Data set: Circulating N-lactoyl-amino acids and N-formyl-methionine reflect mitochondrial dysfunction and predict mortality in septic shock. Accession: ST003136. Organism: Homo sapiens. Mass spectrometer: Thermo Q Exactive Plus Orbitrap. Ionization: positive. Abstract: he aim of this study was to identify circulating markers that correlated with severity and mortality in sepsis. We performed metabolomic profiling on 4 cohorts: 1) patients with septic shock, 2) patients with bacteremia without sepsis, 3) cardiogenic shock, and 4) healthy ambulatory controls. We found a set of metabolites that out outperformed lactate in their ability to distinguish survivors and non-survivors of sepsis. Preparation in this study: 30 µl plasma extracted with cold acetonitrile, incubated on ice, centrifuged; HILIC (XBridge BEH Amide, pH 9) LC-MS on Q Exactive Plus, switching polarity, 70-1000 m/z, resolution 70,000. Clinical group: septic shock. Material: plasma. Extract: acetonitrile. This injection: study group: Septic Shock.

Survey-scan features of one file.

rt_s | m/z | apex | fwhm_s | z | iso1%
93 | 152.071 | 2.7e6 | 11 | 1 | 8
94 | 758.570 | 3.5e8 | 8 | 1 | 46
94 | 760.584 | 1.4e8 | 9 | 1 | 39
94 | 786.600 | 8.4e7 | 11 | 1 | 48
94 | 84.284 | 2.1e7 | 8 | - | -
94 | 732.553 | 1.1e7 | 7 | 1 | 43
94 | 730.538 | 2.2e6 | 7 | 1 | 38
94 | 87.510 | 1.9e6 | 11 | - | -
94 | 744.589 | 1.7e6 | 11 | 1 | 50
94 | 768.553 | 1.3e6 | 11 | 1 | 46
95 | 84.508 | 5.9e6 | 8 | - | -
95 | 734.568 | 3.5e6 | 8 | 1 | 42
95 | 744.553 | 3.1e6 | 8 | 1 | 38
95 | 746.568 | 2.2e6 | 8 | 1 | 36
96 | 195.088 | 5.0e7 | 7 | 1 | 9
96 | 774.563 | 3.4e6 | 6 | 1 | 48
96 | 184.073 | 2.7e6 | 13 | - | -
96 | 776.579 | 1.9e6 | 5 | 1 | 43
96 | 466.298 | 1.9e6 | 6 | 1 | 24
96 | 581.292 | 1.7e6 | 5 | - | -
96 | 758.627 | 1.6e6 | 11 | 1 | 50
97 | 278.190 | 3.7e7 | 5 | 1 | 21
97 | 701.559 | 1.7e7 | 5 | 1 | 43
97 | 703.574 | 1.6e7 | 6 | 1 | 39
97 | 403.361 | 1.3e7 | 5 | - | -
97 | 729.590 | 5.8e6 | 5 | 1 | 43
97 | 114.091 | 3.9e6 | 5 | 1 | 6
97 | 310.141 | 3.8e6 | 5 | - | -
97 | 675.543 | 3.8e6 | 5 | 1 | 44
97 | 426.358 | 3.5e6 | 5 | 1 | 22
97 | 811.666 | 2.5e6 | 7 | 1 | 49
97 | 400.342 | 2.1e6 | 5 | - | -
98 | 381.367 | 2.0e7 | 6 | 1 | 23
100 | 370.295 | 1.4e6 | 6 | 1 | 20
100 | 299.139 | 1.4e6 | 6 | 1 | 17
101 | 583.255 | 1.3e6 | 6 | 1 | 40
102 | 524.371 | 2.3e7 | 6 | 1 | 31
102 | 522.356 | 2.1e7 | 5 | 1 | 26
102 | 264.175 | 5.2e6 | 5 | 1 | 19
102 | 544.340 | 5.2e6 | 5 | 1 | 29
